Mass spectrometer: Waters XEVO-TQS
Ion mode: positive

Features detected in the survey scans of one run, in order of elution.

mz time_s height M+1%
179.090 659 9.4e6 -
779.216 660 1.9e7 -
121.966 660 1.2e7 -
718.588 660 1.2e7 -
106.084 660 1.2e7 -
68.554 660 1.1e7 -
205.794 660 9.7e6 -
779.408 661 1.8e7 -
130.099 661 1.3e7 -
121.326 661 1.3e7 -
109.030 661 1.2e7 -
180.051 661 1.2e7 -
604.501 661 1.1e7 -
122.030 661 1.1e7 -
107.236 661 1.1e7 -
542.206 661 1.1e7 -
121.838 661 1.0e7 -
137.208 661 1.0e7 -
292.689 662 1.4e7 -
122.735 662 1.2e7 -
718.268 662 1.2e7 -
718.332 662 1.2e7 -
111.143 662 1.1e7 -
267.780 662 1.1e7 -
117.675 662 1.1e7 -
109.286 662 1.0e7 -
285.325 662 1.0e7 -
125.040 662 9.9e6 -
80.658 663 1.2e7 -
125.104 663 1.1e7 -
166.090 663 9.6e6 -
284.237 664 1.5e7 -
130.035 664 1.2e7 -
69.322 664 1.1e7 -
282.188 664 1.1e7 -
107.108 664 1.1e7 -
285.069 664 1.0e7 -
110.951 664 1.0e7 -
106.212 664 1.0e7 -
779.344 665 1.9e7 -
